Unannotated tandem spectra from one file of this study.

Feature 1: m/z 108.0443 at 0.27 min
m/z         intensidade
=======================
80.0494     0.40
108.0443    1.00

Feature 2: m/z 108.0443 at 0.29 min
m/z         intensidade
=======================
80.0494     0.37
108.0443    1.00

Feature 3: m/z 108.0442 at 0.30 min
m/z         intensidade
=======================
80.0494     0.94
108.0443    1.00

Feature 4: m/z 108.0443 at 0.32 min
m/z         intensidade
=======================
80.0494     0.38
108.0443    1.00

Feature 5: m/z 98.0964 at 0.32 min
m/z         intensidade
=======================
56.9650     0.35
70.0653     0.03
72.9370     0.07
77.9988     0.35
87.0040     1.00
90.9478     0.05
96.0091     0.07
98.0965     0.12

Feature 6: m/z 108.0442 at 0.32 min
m/z         intensidade
=======================
80.0494     0.95
108.0442    1.00

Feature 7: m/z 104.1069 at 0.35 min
m/z         intensidade
=======================
55.0546     0.47
58.0654     0.19
60.9579     0.10
73.0648     1.00
90.1029     0.07
96.1038     0.08
97.9697     0.08
104.1070    0.48

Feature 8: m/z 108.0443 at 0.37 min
m/z         intensidade
=======================
80.0494     0.38
108.0442    1.00

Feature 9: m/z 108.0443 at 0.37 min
m/z         intensidade
=======================
80.0494     0.93
108.0442    1.00

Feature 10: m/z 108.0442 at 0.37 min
m/z         intensidade
=======================
80.0494     0.40
108.0442    1.00

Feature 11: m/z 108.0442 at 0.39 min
m/z         intensidade
=======================
80.0494     0.41
108.0443    1.00

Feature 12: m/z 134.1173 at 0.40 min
m/z         intensidade
=======================
58.0655     0.06
86.0960     0.07
98.0964     1.00
116.1067    0.35
120.0238    0.05
130.8485    0.04
134.1172    0.60

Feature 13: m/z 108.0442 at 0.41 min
m/z         intensidade
=======================
80.0494     0.37
108.0442    1.00

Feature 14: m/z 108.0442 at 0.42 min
m/z         intensidade
=======================
80.0494     0.38
108.0442    1.00

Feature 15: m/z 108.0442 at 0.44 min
m/z         intensidade
=======================
80.0494     0.38
108.0442    1.00

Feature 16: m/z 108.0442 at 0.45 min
m/z         intensidade
=======================
80.0494     0.93
108.0443    1.00

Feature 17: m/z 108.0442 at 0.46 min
m/z         intensidade
=======================
80.0494     0.38
108.0442    1.00

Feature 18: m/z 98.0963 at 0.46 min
m/z         intensidade
=======================
56.0497     1.00
77.9987     0.02
79.0542     0.04
87.0040     0.05
98.0963     0.26

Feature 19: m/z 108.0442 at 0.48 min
m/z         intensidade
=======================
80.0494     0.92
108.0442    1.00

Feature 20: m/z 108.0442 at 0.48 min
m/z         intensidade
=======================
80.0494     0.39
108.0442    1.00

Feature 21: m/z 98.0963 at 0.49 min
m/z         intensidade
=======================
56.0497     1.00
79.0542     0.03
87.0039     0.03
98.0964     0.25

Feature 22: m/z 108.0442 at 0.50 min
m/z         intensidade
=======================
80.0494     0.94
108.0443    1.00

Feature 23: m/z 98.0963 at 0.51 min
m/z         intensidade
=======================
56.0497     1.00
77.9987     0.03
79.0542     0.03
81.0698     0.02
87.0040     0.06
98.0964     0.26

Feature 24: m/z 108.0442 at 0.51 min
m/z         intensidade
=======================
80.0494     0.39
108.0442    1.00

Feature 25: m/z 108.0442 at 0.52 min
m/z         intensidade
=======================
80.0494     0.37
108.0443    1.00

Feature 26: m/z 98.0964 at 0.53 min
m/z         intensidade
=======================
56.0497     1.00
56.9649     0.03
77.9987     0.04
79.0542     0.04
87.0040     0.12
98.0964     0.16

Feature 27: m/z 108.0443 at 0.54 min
m/z         intensidade
=======================
80.0495     0.38
108.0443    1.00

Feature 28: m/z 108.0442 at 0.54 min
m/z         intensidade
=======================
80.0494     0.39
108.0442    1.00

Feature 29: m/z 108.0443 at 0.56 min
m/z         intensidade
=======================
80.0495     0.97
108.0443    1.00

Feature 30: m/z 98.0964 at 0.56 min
m/z         intensidade
=======================
56.0497     1.00
56.9650     0.09
72.9371     0.02
77.9987     0.16
79.0542     0.03
87.0040     0.50
90.9476     0.02
96.0092     0.03
98.0964     0.26

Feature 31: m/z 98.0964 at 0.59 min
m/z         intensidade
=======================
56.0497     1.00
56.9650     0.21
72.9370     0.09
74.9976     0.04
77.9988     0.21
79.0543     0.03
87.0040     0.68
90.9477     0.08
96.0093     0.04
98.0964     0.16

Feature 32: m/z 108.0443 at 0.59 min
m/z         intensidade
=======================
80.0495     0.96
108.0443    1.00

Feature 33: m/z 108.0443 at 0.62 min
m/z         intensidade
=======================
80.0494     0.36
108.0443    1.00

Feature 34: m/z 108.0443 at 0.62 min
m/z         intensidade
=======================
80.0494     0.99
108.0443    1.00

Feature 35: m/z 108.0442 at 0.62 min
m/z         intensidade
=======================
62.0182     0.01
80.0494     0.36
93.0576     0.01
106.0436    0.01
108.0443    1.00

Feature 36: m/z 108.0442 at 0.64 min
m/z         intensidade
=======================
53.9291     0.01
57.0516     0.01
80.0495     0.35
108.0443    1.00

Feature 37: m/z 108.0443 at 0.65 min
m/z         intensidade
=======================
80.0494     0.95
108.0443    1.00

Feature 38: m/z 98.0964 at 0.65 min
m/z         intensidade
=======================
56.0497     0.48
56.9650     0.19
72.9370     0.07
77.9987     0.29
87.0040     1.00
90.9478     0.05
96.0096     0.07
98.0964     0.11

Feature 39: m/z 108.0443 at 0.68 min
m/z         intensidade
=======================
80.0494     0.38
106.0979    0.01
108.0443    1.00

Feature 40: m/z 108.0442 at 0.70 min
m/z         intensidade
=======================
80.0494     0.93
108.0443    1.00

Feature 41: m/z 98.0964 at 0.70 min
m/z         intensidade
=======================
56.0497     0.24
56.9651     0.17
72.9372     0.06
77.9987     0.30
87.0041     1.00
90.9475     0.04
96.0094     0.09
98.0965     0.07

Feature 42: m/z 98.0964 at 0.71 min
m/z         intensidade
=======================
56.0498     0.26
56.9650     0.20
72.9373     0.07
77.9987     0.26
87.0041     1.00
90.9474     0.04
96.0092     0.08
98.0962     0.05

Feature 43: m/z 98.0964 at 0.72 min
m/z         intensidade
=======================
56.0497     0.23
56.9650     0.24
72.9371     0.11
77.9987     0.26
87.0041     1.00
90.9476     0.09
96.0091     0.06
98.0961     0.05

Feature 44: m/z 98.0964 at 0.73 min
m/z         intensidade
=======================
56.0497     0.25
56.9650     0.17
72.9371     0.05
77.9987     0.34
87.0040     1.00
90.9478     0.04
96.0092     0.06
98.0965     0.05

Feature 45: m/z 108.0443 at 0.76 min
m/z         intensidade
=======================
80.0494     0.39
82.9050     0.01
96.0443     0.01
108.0443    1.00

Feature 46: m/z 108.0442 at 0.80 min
m/z         intensidade
=======================
80.0495     0.38
108.0443    1.00

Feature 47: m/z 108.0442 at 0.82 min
m/z         intensidade
=======================
80.0494     0.38
104.3728    0.02
108.0443    1.00

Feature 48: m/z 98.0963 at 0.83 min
m/z         intensidade
=======================
56.0496     0.13
56.9650     0.20
72.9370     0.06
74.9974     0.04
77.9987     0.35
87.0040     1.00
90.9478     0.06
96.0092     0.05

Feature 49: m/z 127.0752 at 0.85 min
m/z         intensidade
=======================
79.0542     0.16
81.0699     0.91
85.0647     0.07
99.0803     0.06
109.0648    0.55
127.0752    1.00

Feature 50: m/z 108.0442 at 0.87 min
m/z         intensidade
=======================
80.0494     0.34
101.8488    0.02
108.0443    1.00

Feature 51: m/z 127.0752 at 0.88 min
m/z         intensidade
=======================
79.0542     0.18
81.0698     0.81
85.0647     0.05
99.0803     0.05
109.0647    0.48
127.0752    1.00

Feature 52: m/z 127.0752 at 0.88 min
m/z         intensidade
=======================
53.0389     0.06
65.0388     0.02
71.0493     0.02
79.0542     0.51
81.0698     1.00
85.0648     0.04
99.0804     0.04
109.0647    0.23
127.0752    0.23

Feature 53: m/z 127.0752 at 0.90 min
m/z         intensidade
=======================
79.0542     0.17
81.0698     0.84
85.0646     0.05
99.0805     0.05
109.0647    0.46
127.0751    1.00

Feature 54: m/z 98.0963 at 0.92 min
m/z         intensidade
=======================
56.0496     0.08
56.9650     0.26
72.9371     0.09
74.9975     0.06
77.9987     0.26
87.0040     1.00
90.9476     0.09
96.0092     0.07

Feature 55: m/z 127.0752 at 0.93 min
m/z         intensidade
=======================
71.0491     0.03
79.0542     0.25
81.0698     1.00
85.0648     0.06
99.0805     0.05
109.0647    0.47
127.0752    0.68

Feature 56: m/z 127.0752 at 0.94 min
m/z         intensidade
=======================
53.0388     0.10
55.0544     0.02
65.0387     0.02
79.0542     0.67
81.0699     1.00
85.0647     0.04
99.0804     0.03
109.0647    0.17
127.0752    0.15

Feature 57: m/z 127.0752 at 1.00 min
m/z         intensidade
=======================
79.0543     0.18
81.0699     0.89
85.0648     0.05
99.0803     0.05
109.0648    0.51
127.0752    1.00

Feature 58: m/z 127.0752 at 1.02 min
m/z         intensidade
=======================
53.0389     0.09
79.0542     0.65
81.0699     1.00
85.0646     0.04
99.0803     0.03
109.0649    0.17
127.0753    0.14

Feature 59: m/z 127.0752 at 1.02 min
m/z         intensidade
=======================
71.0488     0.02
79.0543     0.16
81.0698     0.81
85.0647     0.06
99.0801     0.06
109.0647    0.50
127.0752    1.00

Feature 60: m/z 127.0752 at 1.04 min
m/z         intensidade
=======================
79.0542     0.16
81.0699     0.82
85.0646     0.05
99.0804     0.04
109.0647    0.49
127.0752    1.00

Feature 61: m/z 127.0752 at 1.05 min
m/z         intensidade
=======================
79.0541     0.27
81.0698     1.00
85.0646     0.03
99.0801     0.06
109.0647    0.46
127.0752    0.70

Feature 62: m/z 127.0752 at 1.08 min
m/z         intensidade
=======================
53.0389     0.09
55.0547     0.03
79.0542     0.69
81.0699     1.00
85.0643     0.02
109.0649    0.18
127.0752    0.12

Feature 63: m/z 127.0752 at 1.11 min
m/z         intensidade
=======================
79.0539     0.17
81.0698     0.84
85.0647     0.05
99.0804     0.05
109.0647    0.47
127.0752    1.00

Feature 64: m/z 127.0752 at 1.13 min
m/z         intensidade
=======================
68.8998     0.03
79.0543     0.19
81.0699     1.00
85.0647     0.05
109.0646    0.60
127.0752    0.99

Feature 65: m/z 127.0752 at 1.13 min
m/z         intensidade
=======================
53.0389     0.06
59.8993     0.03
63.0770     0.03
79.0541     0.65
81.0699     1.00
85.0647     0.04
109.0644    0.18
127.0748    0.12

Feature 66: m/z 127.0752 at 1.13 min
m/z         intensidade
=======================
56.0232     0.02
79.0542     0.16
81.0698     0.84
84.9595     0.04
85.0648     0.05
99.1124     0.02
109.0648    0.54
127.0751    1.00

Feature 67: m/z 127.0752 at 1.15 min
m/z         intensidade
=======================
54.9734     0.03
79.0542     0.16
81.0698     0.82
99.0801     0.04
109.0645    0.59
127.0752    1.00

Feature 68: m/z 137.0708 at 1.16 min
m/z         intensidade
=======================
81.0700     0.02
94.0650     0.96
120.0445    0.20
132.9743    0.02
137.0708    1.00

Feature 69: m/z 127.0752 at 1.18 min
m/z         intensidade
=======================
79.0541     0.14
81.0699     0.92
85.9284     0.03
109.0648    0.49
127.0752    1.00

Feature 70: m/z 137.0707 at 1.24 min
m/z         intensidade
=======================
81.0698     0.04
94.0651     1.00
109.0649    0.03
120.0444    0.18
137.0707    0.99

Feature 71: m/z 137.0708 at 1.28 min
m/z         intensidade
=======================
94.0650     0.74
120.0443    0.15
137.0706    1.00

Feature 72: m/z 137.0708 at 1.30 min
m/z         intensidade
=======================
62.0126     0.04
81.0695     0.07
88.9883     0.04
94.0650     0.88
99.9852     0.04
120.0442    0.08
137.0707    1.00

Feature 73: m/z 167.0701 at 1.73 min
m/z         intensidade
=======================
84.9597     0.22
102.9701    0.02
110.0361    0.01
125.0596    0.16
125.9860    0.02
143.9969    0.01
167.0701    1.00

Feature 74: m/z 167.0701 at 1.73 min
m/z         intensidade
=======================
84.9597     0.83
102.9703    0.07
110.0361    0.09
125.0596    0.42
125.9864    0.02
167.0701    1.00

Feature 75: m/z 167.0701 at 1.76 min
m/z         intensidade
=======================
84.9597     1.00
93.0336     0.02
102.9701    0.09
107.0491    0.02
110.0362    0.18
111.0442    0.02
125.0596    0.43
167.0701    0.64

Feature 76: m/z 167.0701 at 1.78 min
m/z         intensidade
=======================
84.9597     1.00
93.0334     0.04
102.9702    0.09
107.0491    0.02
110.0361    0.29
111.0438    0.05
125.0596    0.14
167.0703    0.06

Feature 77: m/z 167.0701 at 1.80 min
m/z         intensidade
=======================
84.9597     0.35
102.9702    0.03
110.0364    0.01
120.9801    0.01
125.0596    0.18
125.9860    0.03
143.9967    0.02
167.0701    1.00

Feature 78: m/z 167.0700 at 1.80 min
m/z         intensidade
=======================
84.9597     1.00
102.9702    0.10
110.0363    0.17
125.0596    0.08
167.0704    0.04

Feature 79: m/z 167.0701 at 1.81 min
m/z         intensidade
=======================
84.9597     1.00
102.9701    0.11
110.0362    0.06
125.0596    0.25
167.0701    0.60

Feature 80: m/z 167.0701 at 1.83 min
m/z         intensidade
=======================
84.9597     0.70
102.9702    0.06
125.0596    0.17
125.9861    0.06
143.9967    0.02
167.0701    1.00

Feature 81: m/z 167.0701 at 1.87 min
m/z         intensidade
=======================
84.9597     1.00
102.9702    0.10
110.0363    0.05
125.0595    0.03

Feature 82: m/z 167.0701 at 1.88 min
m/z         intensidade
=======================
84.9597     1.00
102.9704    0.09
125.0595    0.16
125.9861    0.08
143.9967    0.04
167.0700    0.96

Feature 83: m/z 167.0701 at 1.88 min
m/z         intensidade
=======================
84.9597     1.00
102.9701    0.10
125.0595    0.09
125.9864    0.03
167.0702    0.21

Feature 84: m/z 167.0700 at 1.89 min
m/z         intensidade
=======================
84.9597     1.00
102.9701    0.09
125.0596    0.13
125.9860    0.08
143.9969    0.04
167.0701    0.78

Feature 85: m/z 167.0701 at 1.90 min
m/z         intensidade
=======================
84.9597     1.00
102.9703    0.09
110.0362    0.03
125.0598    0.02

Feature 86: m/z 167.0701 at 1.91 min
m/z         intensidade
=======================
84.9596     1.00
102.9702    0.10
125.0597    0.12
125.9864    0.08
143.9967    0.04
167.0701    0.73

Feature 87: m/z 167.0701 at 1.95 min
m/z         intensidade
=======================
84.9597     1.00
102.9703    0.11
110.0360    0.03

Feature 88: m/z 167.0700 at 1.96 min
m/z         intensidade
=======================
84.9597     1.00
102.9702    0.08
125.0597    0.09
125.9863    0.09
143.9962    0.04
167.0701    0.54

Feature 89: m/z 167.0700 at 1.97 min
m/z         intensidade
=======================
84.9597     1.00
102.9702    0.10
125.0597    0.09
125.9863    0.08
143.9972    0.05
167.0702    0.43

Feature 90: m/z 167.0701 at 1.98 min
m/z         intensidade
=======================
84.9597     1.00
102.9702    0.09
125.0594    0.05
125.9861    0.02
167.0700    0.13

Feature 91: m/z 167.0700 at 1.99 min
m/z         intensidade
=======================
84.9597     1.00
102.9701    0.09
125.0596    0.07
125.9859    0.09
143.9963    0.05
167.0701    0.48
